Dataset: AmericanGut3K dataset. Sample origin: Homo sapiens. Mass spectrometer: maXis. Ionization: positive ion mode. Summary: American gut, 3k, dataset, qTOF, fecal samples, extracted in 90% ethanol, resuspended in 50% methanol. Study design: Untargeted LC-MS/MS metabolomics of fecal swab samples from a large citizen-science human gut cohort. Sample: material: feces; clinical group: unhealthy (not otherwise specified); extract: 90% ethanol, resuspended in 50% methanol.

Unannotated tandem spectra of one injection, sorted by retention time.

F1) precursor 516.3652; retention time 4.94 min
> 89.0589 | 4.03
> 133.0854 | 3.85
> 171.1378 | 100.00
> 172.1411 | 9.83
> 497.3323 | 18.97
> 498.3358 | 5.95
> 514.3585 | 24.44

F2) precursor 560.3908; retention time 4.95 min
> 89.0589 | 5.47
> 133.0846 | 6.23
> 171.1376 | 100.00
> 172.1407 | 14.25
> 177.1124 | 3.01
> 541.3601 | 26.56
> 542.3600 | 7.75
> 558.3857 | 63.04
> 560.3873 | 3.80

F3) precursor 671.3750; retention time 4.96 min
> 89.0580 | 17.20
> 117.0686 | 19.58
> 133.0859 | 21.42
> 355.1307 | 15.87
> 393.2097 | 100.00
> 394.2149 | 23.55
> 405.2194 | 15.61
> 634.0275 | 12.70
> 669.3718 | 15.34
> 671.3724 | 88.87

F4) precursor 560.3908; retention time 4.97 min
> 89.0593 | 4.53
> 133.0857 | 6.39
> 171.1377 | 100.00
> 172.1410 | 13.38
> 177.1114 | 3.07
> 541.3568 | 25.17
> 542.3594 | 7.90
> 558.3853 | 54.49

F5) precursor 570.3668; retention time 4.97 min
> 89.0587 | 38.65
> 133.0827 | 42.33
> 171.1372 | 30.69
> 227.1463 | 29.54
> 315.1970 | 19.89
> 359.2242 | 30.10
> 535.3325 | 89.21
> 553.3452 | 20.17
> 562.3225 | 60.79
> 570.3677 | 100.00

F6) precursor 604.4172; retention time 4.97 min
> 89.0584 | 5.51
> 133.0847 | 7.29
> 171.1378 | 100.00
> 172.1404 | 10.55
> 303.2166 | 3.07
> 585.3848 | 19.46
> 586.3882 | 5.93
> 602.4113 | 58.94
> 604.4216 | 3.94

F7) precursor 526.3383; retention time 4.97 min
> 89.0552 | 23.13
> 171.1388 | 100.00
> 227.1434 | 16.96
> 271.1737 | 14.76
> 315.1996 | 16.96
> 388.2353 | 12.12
> 491.3026 | 49.78
> 493.3060 | 15.42
> 507.3022 | 14.10
> 518.2991 | 21.36

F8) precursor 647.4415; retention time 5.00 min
> 89.0589 | 6.83
> 133.0853 | 5.32
> 171.1376 | 100.00
> 172.1395 | 9.67
> 629.4114 | 13.53
> 630.4114 | 3.66
> 647.4439 | 20.34

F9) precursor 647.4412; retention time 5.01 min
> 89.0591 | 6.15
> 133.0849 | 6.43
> 171.1376 | 100.00
> 172.1414 | 9.62
> 629.4105 | 10.78
> 630.4208 | 3.96
> 647.4396 | 19.79

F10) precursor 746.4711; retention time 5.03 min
> 89.0591 | 51.61
> 133.0842 | 39.11
> 171.1292 | 29.81
> 177.0891 | 18.27
> 177.1117 | 23.07
> 227.1442 | 15.06
> 359.2426 | 14.75
> 431.2095 | 12.82
> 491.2983 | 12.82
> 746.4784 | 100.00

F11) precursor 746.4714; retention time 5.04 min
> 131.0694 | 8.94
> 133.0855 | 15.12
> 171.1398 | 20.62
> 177.1158 | 18.38
> 207.1735 | 8.59
> 297.1857 | 10.31
> 315.2014 | 10.14
> 711.4374 | 12.72
> 713.4553 | 8.25
> 746.4782 | 100.00

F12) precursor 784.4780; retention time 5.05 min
> 172.1409 | 12.25
> 173.1431 | 8.54
> 293.2031 | 6.34
> 373.2719 | 7.99
> 472.2742 | 6.34
> 728.5239 | 8.12
> 743.3322 | 6.06
> 780.5116 | 15.01
> 781.5338 | 10.19
> 784.4747 | 100.00

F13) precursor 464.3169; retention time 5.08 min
> 133.0924 | 25.68
> 147.1140 | 29.17
> 171.1367 | 100.00
> 205.1592 | 52.78
> 265.1798 | 35.06
> 325.1989 | 46.19
> 355.1198 | 28.12
> 391.1497 | 53.12
> 414.1556 | 63.53
> 427.2823 | 34.38

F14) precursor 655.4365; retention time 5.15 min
> 98.9859 | 10.41
> 325.2523 | 51.61
> 326.2578 | 11.80
> 335.2332 | 9.23
> 353.2445 | 29.52
> 371.2568 | 100.00
> 372.2615 | 33.47
> 389.2690 | 81.98
> 390.2718 | 23.82
> 655.4289 | 43.36

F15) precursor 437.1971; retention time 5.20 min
> 199.0179 | 11.90
> 376.3390 | 11.31
> 391.1598 | 17.55
> 399.1300 | 13.70
> 403.1013 | 11.31
> 408.1252 | 12.79
> 413.1394 | 11.01
> 424.1747 | 19.35
> 430.1509 | 20.53
> 437.1967 | 100.00

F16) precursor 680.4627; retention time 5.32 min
> 89.0595 | 4.91
> 148.0910 | 4.01
> 199.1444 | 6.78
> 335.1613 | 16.59
> 353.1758 | 7.58
> 357.1472 | 5.17
> 561.4523 | 4.64
> 647.3716 | 4.01
> 677.4084 | 6.69
> 680.4632 | 100.00

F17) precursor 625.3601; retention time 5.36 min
> 243.9395 | 4.05
> 245.9366 | 6.38
> 313.1836 | 6.41
> 331.1937 | 11.23
> 332.1966 | 3.71
> 393.9733 | 4.48
> 413.9748 | 3.64
> 540.0056 | 8.72
> 622.0293 | 100.00
> 623.0311 | 26.86

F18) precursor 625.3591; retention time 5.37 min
> 313.1808 | 5.18
> 331.1934 | 11.91
> 393.9698 | 4.20
> 413.9732 | 3.18
> 475.9928 | 3.20
> 477.9880 | 4.58
> 540.0038 | 6.51
> 622.0278 | 100.00
> 623.0306 | 22.97

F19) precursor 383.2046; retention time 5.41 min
> 113.0172 | 9.14
> 125.0974 | 10.57
> 142.0972 | 8.57
> 147.1141 | 10.28
> 203.1508 | 9.43
> 239.1483 | 5.71
> 323.1446 | 6.57
> 353.1162 | 11.15
> 381.2029 | 5.43
> 383.2011 | 100.00

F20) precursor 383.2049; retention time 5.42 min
> 97.1009 | 5.11
> 103.0775 | 8.72
> 149.1375 | 8.94
> 233.1746 | 5.11
> 241.9940 | 4.90
> 285.2376 | 5.53
> 321.1426 | 8.09
> 364.2602 | 5.53
> 378.1471 | 7.02
> 383.2061 | 100.00

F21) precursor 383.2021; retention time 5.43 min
> 119.0731 | 12.72
> 169.1209 | 6.48
> 175.1295 | 11.47
> 187.1466 | 6.98
> 285.2198 | 8.23
> 305.2455 | 7.23
> 323.2597 | 7.98
> 377.0786 | 8.48
> 381.1334 | 7.73
> 383.2015 | 100.00

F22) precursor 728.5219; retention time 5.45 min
> 89.0595 | 23.23
> 121.0989 | 12.62
> 133.0837 | 49.24
> 183.1120 | 18.95
> 323.2538 | 13.64
> 415.2589 | 33.59
> 500.5440 | 14.65
> 607.2725 | 12.62
> 725.3326 | 52.78
> 728.5267 | 100.00

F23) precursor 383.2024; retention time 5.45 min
> 80.0563 | 9.16
> 85.0642 | 8.69
> 103.0736 | 18.54
> 127.1510 | 9.39
> 131.0909 | 9.39
> 185.1157 | 10.33
> 245.1521 | 15.72
> 336.2294 | 7.75
> 381.2174 | 8.45
> 383.2079 | 100.00

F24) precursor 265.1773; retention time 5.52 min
> 85.0613 | 9.52
> 139.0715 | 7.74
> 156.0850 | 8.63
> 165.1332 | 11.31
> 177.0743 | 7.44
> 189.0520 | 8.63
> 190.1273 | 10.42
> 207.1772 | 10.42
> 247.2241 | 9.52
> 265.1762 | 100.00

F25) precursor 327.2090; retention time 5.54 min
> 75.1084 | 3.00
> 91.0522 | 7.00
> 142.1566 | 2.54
> 185.0267 | 2.46
> 189.1703 | 4.23
> 199.1369 | 2.38
> 276.1148 | 4.00
> 289.1497 | 3.62
> 325.2759 | 4.15
> 327.2129 | 100.00

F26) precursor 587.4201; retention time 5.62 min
> 89.0594 | 4.20
> 133.0858 | 4.72
> 199.1688 | 100.00
> 200.1728 | 10.80
> 569.3900 | 16.82
> 570.3945 | 5.43
> 587.4205 | 14.25

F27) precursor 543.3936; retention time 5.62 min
> 89.0589 | 4.21
> 133.0854 | 5.08
> 199.1691 | 100.00
> 200.1729 | 11.39
> 525.3632 | 18.81
> 526.3687 | 5.61
> 543.3906 | 9.22

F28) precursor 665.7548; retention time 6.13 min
> 89.0585 | 97.22
> 133.0848 | 100.00
> 166.0898 | 22.79
> 177.1100 | 59.33
> 221.1372 | 22.74
> 247.2060 | 36.91
> 291.2297 | 38.40
> 663.7714 | 36.23
> 664.1048 | 44.85
> 665.7560 | 72.95

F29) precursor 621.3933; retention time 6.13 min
> 85.0999 | 24.40
> 89.0582 | 84.96
> 102.0671 | 21.74
> 121.0631 | 32.15
> 124.0796 | 21.97
> 133.0851 | 100.00
> 177.1105 | 70.90
> 247.2035 | 32.96
> 291.2308 | 27.39
> 621.3944 | 39.31

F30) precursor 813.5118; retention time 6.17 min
> 87.0435 | 15.08
> 89.0584 | 42.55
> 133.0856 | 48.10
> 177.1118 | 29.66
> 247.2045 | 29.20
> 291.2326 | 24.50
> 810.5327 | 100.00
> 811.0345 | 94.73
> 811.5372 | 61.96
> 813.5114 | 81.74

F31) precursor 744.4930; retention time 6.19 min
> 89.0582 | 24.94
> 121.0642 | 7.26
> 133.0854 | 42.72
> 177.1111 | 15.20
> 227.1999 | 21.90
> 247.2041 | 16.55
> 291.2317 | 13.65
> 735.9796 | 14.64
> 736.4790 | 12.65
> 744.4945 | 100.00

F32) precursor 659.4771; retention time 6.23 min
> 89.0590 | 6.79
> 133.0851 | 8.87
> 177.1117 | 4.57
> 227.2005 | 100.00
> 228.2039 | 14.75
> 641.4484 | 12.49
> 642.4515 | 4.50
> 659.4772 | 19.85

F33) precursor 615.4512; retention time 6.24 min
> 89.0588 | 6.27
> 133.0856 | 7.72
> 177.1115 | 3.14
> 227.2003 | 100.00
> 228.2037 | 14.65
> 597.4206 | 11.68
> 598.4245 | 4.22
> 615.4521 | 13.39

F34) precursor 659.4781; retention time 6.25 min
> 89.0591 | 6.35
> 133.0854 | 7.91
> 177.1119 | 3.97
> 227.2006 | 100.00
> 228.2041 | 14.22
> 641.4481 | 15.62
> 642.4520 | 5.40
> 659.4780 | 25.98

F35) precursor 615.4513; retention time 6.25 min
> 89.0591 | 4.76
> 133.0854 | 6.59
> 227.2005 | 100.00
> 228.2038 | 15.19
> 597.4207 | 13.65
> 598.4243 | 4.91
> 615.4512 | 14.83

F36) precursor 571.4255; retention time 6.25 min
> 89.0592 | 4.87
> 133.0854 | 4.97
> 227.2004 | 100.00
> 228.2035 | 15.36
> 553.3954 | 17.60
> 554.3987 | 5.96
> 571.4253 | 11.43

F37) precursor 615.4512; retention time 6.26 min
> 89.0592 | 4.95
> 133.0854 | 5.95
> 177.1120 | 3.27
> 227.2005 | 100.00
> 228.2037 | 13.98
> 597.4214 | 18.44
> 598.4252 | 6.07
> 615.4508 | 20.69

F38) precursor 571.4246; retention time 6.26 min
> 89.0590 | 4.00
> 133.0853 | 4.50
> 227.2005 | 100.00
> 228.2036 | 15.45
> 553.3948 | 18.13
> 554.3980 | 6.13
> 571.4248 | 11.41

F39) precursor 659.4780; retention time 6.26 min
> 89.0590 | 6.67
> 133.0853 | 6.39
> 177.1116 | 3.20
> 227.2005 | 100.00
> 228.2040 | 14.12
> 641.4481 | 13.16
> 642.4515 | 4.63
> 659.4777 | 20.14

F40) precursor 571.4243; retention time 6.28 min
> 89.0589 | 3.39
> 133.0851 | 4.93
> 227.2004 | 100.00
> 228.2039 | 14.82
> 553.3943 | 22.02
> 554.3983 | 6.65
> 571.4240 | 14.31

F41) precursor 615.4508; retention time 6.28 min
> 89.0587 | 4.01
> 133.0852 | 5.34
> 227.2006 | 100.00
> 228.2039 | 14.65
> 597.4217 | 13.84
> 598.4240 | 5.25
> 615.4510 | 17.40

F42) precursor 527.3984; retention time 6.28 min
> 89.0590 | 3.36
> 133.0850 | 3.38
> 227.2002 | 100.00
> 228.2036 | 14.18
> 509.3685 | 17.80
> 510.3718 | 5.13
> 527.3981 | 6.35

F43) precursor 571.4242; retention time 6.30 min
> 89.0591 | 4.50
> 133.0851 | 4.28
> 227.2004 | 100.00
> 228.2034 | 14.69
> 553.3950 | 19.31
> 554.3984 | 5.34
> 571.4245 | 10.49

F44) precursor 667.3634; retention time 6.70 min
> 227.2002 | 6.79
> 307.2639 | 10.30
> 325.2746 | 12.21
> 487.3059 | 12.03
> 547.3242 | 12.03
> 605.3647 | 8.73
> 607.3464 | 24.49
> 608.3489 | 6.35
> 665.3889 | 27.51
> 667.3675 | 100.00

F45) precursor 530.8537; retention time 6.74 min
> 89.0601 | 16.87
> 133.0874 | 18.99
> 166.0928 | 6.54
> 177.1115 | 9.50
> 211.2039 | 6.69
> 231.2107 | 7.22
> 255.2317 | 100.00
> 256.2374 | 16.87
> 529.3317 | 13.60
> 530.8553 | 11.32

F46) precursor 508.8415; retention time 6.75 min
> 89.0590 | 11.65
> 131.0686 | 4.29
> 133.0846 | 7.85
> 177.1133 | 10.61
> 210.1154 | 4.35
> 253.2305 | 4.35
> 255.2309 | 100.00
> 256.2357 | 17.35
> 387.2520 | 4.54
> 507.2861 | 20.48

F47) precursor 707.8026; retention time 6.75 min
> 89.0593 | 46.66
> 133.0868 | 57.18
> 177.1111 | 17.77
> 283.2657 | 18.18
> 463.2543 | 15.76
> 705.3393 | 12.52
> 705.4429 | 100.00
> 705.8051 | 17.98
> 706.1539 | 15.76
> 707.8112 | 21.01

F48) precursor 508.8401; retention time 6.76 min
> 89.0591 | 5.98
> 133.0846 | 6.88
> 177.1108 | 3.88
> 211.2049 | 6.66
> 227.2010 | 3.63
> 255.2314 | 100.00
> 256.2351 | 16.13
> 500.3243 | 4.22
> 507.2945 | 16.75
> 508.8379 | 3.97

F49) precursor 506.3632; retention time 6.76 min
> 133.0860 | 6.73
> 177.1098 | 7.43
> 210.1194 | 6.09
> 255.2326 | 100.00
> 256.2328 | 15.08
> 377.2157 | 4.33
> 387.2513 | 4.60
> 447.2738 | 5.45
> 498.3558 | 5.88
> 500.3200 | 4.01

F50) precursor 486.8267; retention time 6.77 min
> 81.0687 | 4.38
> 89.0604 | 8.04
> 133.0838 | 11.24
> 177.1100 | 4.09
> 211.2075 | 5.92
> 254.1490 | 3.88
> 255.2318 | 100.00
> 256.2369 | 21.18
> 293.2458 | 3.23
> 485.3145 | 12.60

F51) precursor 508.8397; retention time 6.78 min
> 89.0585 | 12.65
> 133.0840 | 8.65
> 211.2120 | 7.95
> 227.2001 | 18.53
> 228.2063 | 3.95
> 253.2194 | 3.95
> 255.2317 | 100.00
> 256.2353 | 16.60
> 447.2747 | 5.53
> 507.2914 | 19.67

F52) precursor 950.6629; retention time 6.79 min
> 89.0589 | 7.95
> 133.0844 | 13.88
> 177.1104 | 3.91
> 255.2319 | 100.00
> 256.2354 | 20.57
> 283.2660 | 8.64
> 947.5979 | 3.22
> 950.6617 | 59.42

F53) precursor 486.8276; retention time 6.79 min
> 89.0599 | 5.58
> 133.0834 | 6.98
> 177.1120 | 4.80
> 211.2074 | 4.14
> 255.2312 | 100.00
> 256.2346 | 16.25
> 291.2668 | 3.25
> 413.2915 | 3.66
> 478.8161 | 3.62
> 485.3052 | 12.04

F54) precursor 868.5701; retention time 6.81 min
> 133.0839 | 3.52
> 255.2325 | 10.34
> 256.2356 | 8.30
> 257.2386 | 4.47
> 639.3496 | 1.23
> 640.3591 | 1.36
> 864.6163 | 7.89
> 865.6230 | 3.57
> 868.5704 | 100.00

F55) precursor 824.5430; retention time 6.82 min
> 255.2314 | 7.23
> 256.2341 | 6.47
> 257.2387 | 2.82
> 595.3319 | 2.17
> 820.5903 | 7.86
> 821.5916 | 3.43
> 824.5438 | 100.00

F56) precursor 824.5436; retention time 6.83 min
> 255.2309 | 7.53
> 256.2346 | 5.94
> 257.2375 | 3.19
> 595.3320 | 3.65
> 820.5912 | 6.96
> 821.5192 | 1.24
> 821.5975 | 3.09
> 824.5428 | 100.00

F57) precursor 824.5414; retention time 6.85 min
> 89.0584 | 1.31
> 133.0844 | 2.87
> 255.2311 | 11.22
> 256.2345 | 5.90
> 257.2385 | 2.74
> 595.3287 | 2.22
> 820.5930 | 8.57
> 821.5170 | 1.65
> 821.5931 | 2.46
> 824.5424 | 100.00

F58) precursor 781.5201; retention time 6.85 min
> 779.5135 | 100.00
> 781.5208 | 11.25

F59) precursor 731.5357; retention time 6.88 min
> 89.0594 | 4.71
> 133.0855 | 5.98
> 255.2322 | 100.00
> 256.2358 | 16.24
> 713.5059 | 6.82
> 731.5363 | 22.25

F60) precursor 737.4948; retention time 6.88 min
> 735.4875 | 100.00
> 737.4938 | 10.05

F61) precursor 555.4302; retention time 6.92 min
> 133.0854 | 3.10
> 255.2315 | 100.00
> 256.2350 | 17.77
> 537.3994 | 15.99
> 538.4018 | 5.00
> 555.4299 | 6.97

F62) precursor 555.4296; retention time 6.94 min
> 133.0851 | 3.15
> 255.2317 | 100.00
> 256.2354 | 16.63
> 537.4001 | 23.55
> 538.4030 | 7.68
> 555.4297 | 9.97

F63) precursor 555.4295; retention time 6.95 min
> 255.2318 | 100.00
> 256.2355 | 15.43
> 537.4001 | 17.32
> 538.4028 | 5.74
> 555.4286 | 7.06

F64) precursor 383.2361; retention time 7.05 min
> 87.0427 | 64.02
> 100.0764 | 58.00
> 109.1003 | 61.99
> 153.1027 | 58.00
> 165.1632 | 56.02
> 193.0694 | 100.00
> 196.1316 | 64.02
> 283.2361 | 80.01
> 325.2762 | 60.02
> 381.1798 | 56.02

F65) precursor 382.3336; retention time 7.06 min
> 81.0717 | 62.53
> 87.0442 | 62.53
> 100.0753 | 66.70
> 118.0841 | 81.26
> 123.0811 | 62.53
> 127.1115 | 85.44
> 239.9317 | 70.82
> 294.7648 | 83.35
> 363.3175 | 100.00
> 382.3359 | 62.53

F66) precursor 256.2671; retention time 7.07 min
> 87.0376 | 31.75
> 88.0768 | 100.00
> 116.1068 | 46.03
> 139.0740 | 41.29
> 184.9276 | 66.70
> 237.2218 | 34.92
> 240.8178 | 47.63

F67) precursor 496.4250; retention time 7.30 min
> 89.0597 | 23.07
> 97.1024 | 6.98
> 133.0840 | 18.02
> 177.1101 | 13.87
> 259.2393 | 5.77
> 283.1828 | 14.78
> 479.3917 | 100.00
> 480.3970 | 20.45
> 494.3123 | 9.31
> 496.4208 | 37.96

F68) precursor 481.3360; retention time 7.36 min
> 89.0579 | 11.64
> 95.0849 | 3.94
> 133.0851 | 17.04
> 134.0862 | 3.85
> 155.0998 | 3.89
> 177.1125 | 7.39
> 221.1395 | 4.52
> 283.2627 | 100.00
> 284.2693 | 24.44
> 479.3347 | 4.65

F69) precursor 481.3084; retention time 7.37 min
> 89.0589 | 17.07
> 95.0850 | 4.21
> 133.0856 | 18.86
> 177.1128 | 9.64
> 221.1363 | 3.73
> 239.2364 | 6.21
> 283.2620 | 88.43
> 284.2642 | 13.51
> 479.3358 | 8.72
> 481.3083 | 100.00

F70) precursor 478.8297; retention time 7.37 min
> 89.0599 | 22.14
> 133.0855 | 13.70
> 166.0879 | 3.55
> 177.1110 | 9.19
> 239.2380 | 5.89
> 283.2626 | 100.00
> 284.2690 | 15.28
> 470.3153 | 7.98
> 470.8221 | 3.30

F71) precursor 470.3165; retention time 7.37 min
> 89.0588 | 20.54
> 109.1010 | 4.82
> 133.0833 | 7.23
> 239.2340 | 5.88
> 283.2648 | 100.00
> 284.2662 | 19.09
> 351.2057 | 4.72
> 467.3189 | 5.11
> 467.5496 | 4.63
> 470.3158 | 21.22

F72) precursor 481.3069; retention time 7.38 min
> 89.0582 | 13.22
> 133.0854 | 8.10
> 177.1124 | 4.38
> 188.1038 | 3.16
> 239.2377 | 4.34
> 283.2629 | 69.29
> 284.2639 | 12.90
> 470.3126 | 3.14
> 479.3281 | 5.45
> 481.3070 | 100.00

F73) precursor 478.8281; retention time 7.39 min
> 85.1000 | 3.21
> 87.0426 | 3.86
> 89.0564 | 5.05
> 133.0876 | 21.15
> 144.0843 | 3.15
> 239.2359 | 10.88
> 283.2619 | 100.00
> 284.2661 | 16.70
> 421.2237 | 3.39
> 470.3160 | 5.58

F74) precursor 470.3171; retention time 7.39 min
> 81.0675 | 6.67
> 95.0767 | 5.67
> 109.1031 | 5.76
> 133.0866 | 8.04
> 210.1152 | 5.76
> 239.2363 | 10.69
> 283.2630 | 100.00
> 284.2686 | 20.94
> 322.3292 | 6.58
> 470.3215 | 19.65

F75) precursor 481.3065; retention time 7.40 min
> 89.0576 | 4.64
> 133.0863 | 5.36
> 166.0907 | 4.61
> 239.2377 | 7.90
> 283.2641 | 72.22
> 284.2719 | 8.29
> 470.3155 | 2.50
> 479.3406 | 7.18
> 481.3072 | 100.00

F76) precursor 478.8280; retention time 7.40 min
> 89.0590 | 10.29
> 98.9817 | 5.42
> 133.0842 | 25.68
> 221.1335 | 4.88
> 232.1316 | 8.02
> 283.2610 | 100.00
> 284.2637 | 29.37
> 300.7214 | 4.88
> 351.7102 | 6.61
> 470.8214 | 5.20

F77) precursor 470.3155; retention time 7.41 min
> 89.0556 | 5.75
> 133.0854 | 7.37
> 177.1181 | 13.57
> 239.2341 | 7.08
> 240.1575 | 6.19
> 283.2252 | 5.90
> 283.2622 | 100.00
> 284.2632 | 23.89
> 351.1874 | 9.00
> 470.3124 | 14.01

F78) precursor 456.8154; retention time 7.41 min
> 81.0694 | 5.15
> 85.0994 | 7.11
> 89.0552 | 10.29
> 95.0828 | 7.01
> 123.1156 | 4.77
> 133.0858 | 20.96
> 134.0884 | 4.40
> 163.1456 | 5.89
> 283.2620 | 100.00
> 284.2628 | 5.15

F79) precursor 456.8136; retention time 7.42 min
> 89.0618 | 7.02
> 133.0814 | 6.70
> 155.1057 | 5.90
> 196.0865 | 5.58
> 201.1638 | 5.74
> 275.7184 | 7.81
> 278.9921 | 7.34
> 283.2609 | 100.00
> 284.2684 | 14.99
> 398.7758 | 14.04

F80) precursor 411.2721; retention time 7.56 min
> 97.0635 | 6.25
> 127.0866 | 8.63
> 137.1311 | 6.55
> 155.1461 | 8.33
> 197.1927 | 8.33
> 199.1721 | 8.04
> 227.1481 | 8.04
> 251.0762 | 7.44
> 251.1343 | 8.63
> 411.2705 | 100.00

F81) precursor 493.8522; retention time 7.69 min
> 89.0582 | 15.25
> 133.0839 | 5.52
> 177.1130 | 4.89
> 232.1311 | 6.10
> 254.1425 | 4.31
> 283.2636 | 100.00
> 284.2649 | 8.52
> 477.3809 | 9.73
> 482.8570 | 5.13
> 485.3410 | 4.31

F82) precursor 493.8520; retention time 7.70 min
> 89.0576 | 10.64
> 117.0897 | 8.84
> 133.0837 | 7.60
> 177.1114 | 7.95
> 210.1149 | 5.18
> 283.2632 | 100.00
> 284.2667 | 24.67
> 285.2691 | 4.84
> 370.7413 | 5.74
> 477.3840 | 15.14

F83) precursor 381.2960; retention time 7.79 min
> 87.0428 | 16.94
> 98.9799 | 12.05
> 137.1290 | 7.49
> 261.2551 | 12.05
> 324.1545 | 12.38
> 336.8618 | 11.08
> 338.3627 | 9.12
> 362.7430 | 8.14
> 379.2774 | 13.35
> 381.2968 | 100.00

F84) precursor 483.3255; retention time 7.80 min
> 89.0599 | 3.65
> 117.0921 | 3.47
> 481.3501 | 100.00
> 483.3327 | 13.17

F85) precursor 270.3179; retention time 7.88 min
> 123.1210 | 2.77
> 127.1459 | 5.24
> 139.1088 | 4.32
> 173.1662 | 3.54
> 239.1155 | 3.70
> 251.1429 | 2.62
> 254.1440 | 5.86
> 270.3157 | 100.00

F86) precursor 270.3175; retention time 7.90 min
> 83.0476 | 3.56
> 85.0997 | 4.45
> 270.3162 | 100.00

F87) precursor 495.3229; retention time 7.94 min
> 87.0432 | 2.77
> 89.0583 | 9.95
> 133.0855 | 13.15
> 177.1123 | 8.47
> 221.1387 | 3.03
> 267.2685 | 3.92
> 311.2939 | 75.20
> 312.2961 | 16.53
> 484.3278 | 3.34
> 495.3234 | 100.00

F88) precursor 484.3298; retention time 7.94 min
> 83.0839 | 4.62
> 85.1008 | 5.78
> 267.2675 | 13.55
> 311.2599 | 5.08
> 311.2953 | 100.00
> 312.2961 | 32.57
> 313.3044 | 6.55
> 464.4041 | 5.84
> 481.2668 | 9.19
> 481.3477 | 8.80

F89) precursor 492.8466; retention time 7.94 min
> 89.0590 | 10.02
> 133.0844 | 11.87
> 144.0789 | 3.02
> 177.1104 | 6.14
> 267.2698 | 3.88
> 311.2943 | 100.00
> 312.2988 | 24.69

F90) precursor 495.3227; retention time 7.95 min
> 89.0584 | 9.82
> 133.0837 | 8.50
> 177.1118 | 5.26
> 219.1220 | 2.59
> 221.1384 | 2.35
> 267.2700 | 4.14
> 311.2940 | 59.72
> 312.2973 | 14.14
> 313.3029 | 2.35
> 495.3223 | 100.00

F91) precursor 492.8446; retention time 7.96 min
> 89.0590 | 8.45
> 109.1007 | 4.84
> 133.0821 | 10.97
> 144.0775 | 4.43
> 188.1031 | 4.77
> 311.2498 | 5.32
> 311.2957 | 100.00
> 312.3015 | 20.25
> 313.2996 | 5.32
> 484.3303 | 11.79

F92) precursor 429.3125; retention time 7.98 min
> 89.0582 | 26.05
> 120.0763 | 13.15
> 133.0860 | 31.27
> 171.1404 | 14.15
> 177.1154 | 26.05
> 178.1150 | 13.89
> 221.1416 | 12.90
> 267.2742 | 19.60
> 311.2946 | 100.00
> 312.2974 | 23.07

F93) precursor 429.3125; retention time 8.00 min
> 89.0577 | 28.12
> 90.0618 | 9.20
> 133.0843 | 25.68
> 171.1375 | 11.80
> 177.1120 | 25.34
> 267.2694 | 13.72
> 311.2927 | 100.00
> 312.2983 | 16.49
> 426.7785 | 12.15
> 427.2849 | 7.46

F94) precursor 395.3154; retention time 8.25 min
> 97.0993 | 7.31
> 233.9657 | 8.06
> 241.1941 | 8.06
> 241.2702 | 6.55
> 352.1691 | 7.06
> 393.1860 | 13.10
> 393.2135 | 8.56
> 393.2809 | 10.08
> 393.3216 | 6.55
> 395.3106 | 100.00

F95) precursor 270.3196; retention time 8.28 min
> 111.1155 | 48.66
> 172.0835 | 81.11
> 201.2050 | 100.00
> 251.1191 | 83.79

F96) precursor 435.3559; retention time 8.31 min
> 98.9831 | 100.00
> 116.9942 | 8.62
> 190.1210 | 3.59
> 206.0201 | 3.90
> 213.0972 | 4.93
> 311.2936 | 9.65
> 416.2627 | 3.59
> 417.3645 | 3.90
> 433.2919 | 6.77
> 433.3492 | 4.93

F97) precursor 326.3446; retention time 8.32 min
> 98.9814 | 8.70
> 137.1279 | 5.59
> 207.9834 | 7.14
> 267.2639 | 7.45
> 284.2929 | 6.83
> 284.3265 | 8.70
> 323.1856 | 8.70
> 326.3427 | 100.00

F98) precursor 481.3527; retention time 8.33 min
> 117.0907 | 8.58
> 161.0961 | 9.90
> 301.0391 | 12.54
> 301.9996 | 8.58
> 311.3022 | 11.22
> 439.0494 | 11.22
> 444.8813 | 8.58
> 463.4196 | 9.90
> 479.3412 | 17.82
> 481.3572 | 100.00

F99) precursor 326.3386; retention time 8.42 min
> 86.1047 | 8.51
> 97.0991 | 8.75
> 98.9820 | 4.97
> 227.1903 | 5.67
> 264.2863 | 5.20
> 284.2933 | 54.59
> 285.0773 | 5.91
> 285.3014 | 21.98
> 310.3151 | 4.73
> 326.3424 | 100.00

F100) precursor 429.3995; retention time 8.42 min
> 97.0986 | 11.53
> 109.0997 | 100.00
> 127.1112 | 40.92
> 165.0537 | 12.96
> 197.0068 | 11.53
> 311.2864 | 18.44
> 393.3725 | 12.10
> 411.3790 | 12.39
> 413.3488 | 11.24
> 427.3065 | 50.44

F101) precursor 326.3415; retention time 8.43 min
> 95.0156 | 4.48
> 149.1312 | 4.93
> 199.0865 | 4.93
> 207.0662 | 4.33
> 282.3174 | 7.77
> 284.2960 | 21.68
> 285.2991 | 24.82
> 291.2237 | 4.48
> 324.3244 | 6.73
> 326.3436 | 100.00

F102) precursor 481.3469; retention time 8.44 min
> 87.0430 | 9.78
> 162.8914 | 9.48
> 188.9653 | 6.73
> 191.0837 | 13.15
> 323.2414 | 9.17
> 401.3706 | 7.65
> 408.3946 | 7.95
> 432.3541 | 10.09
> 449.2781 | 8.87
> 481.3524 | 100.00

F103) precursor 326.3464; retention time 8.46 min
> 98.9792 | 7.86
> 169.0822 | 6.67
> 177.0902 | 5.64
> 218.2045 | 7.35
> 284.2469 | 6.84
> 284.2946 | 100.00
> 285.2955 | 18.80
> 309.0980 | 6.67
> 324.3219 | 7.86
> 326.3421 | 74.71

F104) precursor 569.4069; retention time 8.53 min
> 81.0289 | 5.78
> 115.1125 | 7.40
> 117.0897 | 8.26
> 173.1527 | 12.72
> 175.1335 | 8.03
> 214.1537 | 3.49
> 231.1935 | 5.00
> 275.1083 | 4.73
> 567.4199 | 2.52
> 569.4030 | 100.00

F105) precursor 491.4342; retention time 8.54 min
> 89.0581 | 20.65
> 113.1338 | 4.88
> 127.1119 | 7.32
> 133.0883 | 11.22
> 163.1507 | 5.36
> 239.1485 | 12.03
> 311.2929 | 100.00
> 312.2904 | 18.86
> 354.3523 | 6.02
> 491.4304 | 23.90

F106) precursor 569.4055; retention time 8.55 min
> 81.0304 | 5.60
> 115.1114 | 21.12
> 117.0909 | 9.26
> 173.1518 | 12.63
> 175.1313 | 7.37
> 185.1320 | 8.65
> 231.1949 | 11.87
> 233.1767 | 6.60
> 243.1803 | 7.10
> 569.4030 | 100.00

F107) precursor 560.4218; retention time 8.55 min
> 87.0424 | 7.89
> 115.1090 | 26.32
> 117.0902 | 61.77
> 118.0928 | 7.14
> 173.1506 | 12.22
> 175.1335 | 13.06
> 233.1766 | 8.83
> 311.2947 | 10.34
> 557.4402 | 100.00
> 558.4422 | 29.42

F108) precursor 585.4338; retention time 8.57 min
> 86.0565 | 4.04
> 117.0913 | 9.33
> 119.0882 | 3.81
> 283.2652 | 9.71
> 311.2922 | 6.99
> 582.4039 | 100.00
> 582.9042 | 38.55
> 583.4032 | 32.57
> 583.9105 | 18.10
> 585.4402 | 72.27

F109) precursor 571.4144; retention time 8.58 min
> 81.0308 | 31.71
> 86.0595 | 19.97
> 115.1116 | 100.00
> 117.0919 | 49.39
> 173.1535 | 80.03
> 175.1330 | 28.61
> 185.1339 | 31.18
> 214.1532 | 34.69
> 231.1950 | 43.19
> 569.4029 | 78.56

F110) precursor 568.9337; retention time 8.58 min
> 81.0319 | 21.56
> 115.1117 | 55.67
> 117.0906 | 64.37
> 173.1528 | 100.00
> 185.1329 | 25.08
> 214.1543 | 29.81
> 231.1931 | 32.87
> 311.2964 | 19.10
> 369.2620 | 22.93
> 565.4125 | 17.27

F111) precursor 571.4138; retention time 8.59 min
> 81.0314 | 35.55
> 86.0581 | 28.76
> 115.1093 | 75.59
> 117.0903 | 100.00
> 173.1523 | 81.64
> 185.1360 | 42.92
> 214.1566 | 46.39
> 231.1932 | 33.23
> 569.4046 | 46.24
> 571.4199 | 38.87

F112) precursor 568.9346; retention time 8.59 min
> 81.0318 | 45.17
> 115.1109 | 86.52
> 117.0891 | 32.84
> 173.1522 | 100.00
> 175.1323 | 42.11
> 185.1349 | 26.20
> 214.1573 | 24.67
> 227.1991 | 18.41
> 231.1943 | 30.74
> 233.1748 | 17.27

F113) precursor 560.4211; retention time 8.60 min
> 86.0582 | 25.73
> 115.0762 | 13.00
> 115.1128 | 24.76
> 117.0901 | 100.00
> 118.0927 | 13.24
> 144.1010 | 12.74
> 173.1558 | 29.83
> 175.1317 | 58.06
> 233.1741 | 31.57
> 557.4366 | 38.11

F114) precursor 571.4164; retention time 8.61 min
> 81.0295 | 35.08
> 115.1108 | 58.20
> 117.0892 | 58.20
> 173.1533 | 100.00
> 174.1558 | 38.33
> 185.1342 | 39.16
> 214.1529 | 35.91
> 231.1941 | 48.07
> 569.4042 | 46.24
> 571.4172 | 38.75

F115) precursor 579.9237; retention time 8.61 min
> 101.0973 | 42.26
> 115.1110 | 100.00
> 117.0890 | 48.97
> 173.1517 | 77.83
> 185.1327 | 40.21
> 214.1566 | 61.87
> 243.1815 | 46.90
> 559.4732 | 75.78
> 560.4753 | 48.46
> 579.9279 | 62.35

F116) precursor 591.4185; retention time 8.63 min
> 87.0420 | 18.59
> 115.1112 | 28.27
> 152.1478 | 13.35
> 175.1304 | 14.92
> 227.2032 | 100.00
> 228.2073 | 31.67
> 310.3108 | 24.61
> 311.2910 | 28.27
> 339.3251 | 21.98
> 588.8978 | 23.56

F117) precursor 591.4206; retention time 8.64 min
> 117.0901 | 10.85
> 133.0854 | 16.70
> 227.2012 | 100.00
> 310.3121 | 40.58
> 311.3107 | 19.96
> 339.3216 | 30.37
> 588.3940 | 36.87
> 588.8895 | 49.46
> 589.3865 | 27.54
> 591.4251 | 73.97

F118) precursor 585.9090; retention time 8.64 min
> 199.1719 | 14.62
> 227.1990 | 83.25
> 243.1787 | 13.21
> 309.2812 | 29.25
> 549.4916 | 21.46
> 582.3953 | 52.83
> 582.9064 | 100.00
> 583.4184 | 23.82
> 583.9289 | 22.17
> 585.9139 | 28.54
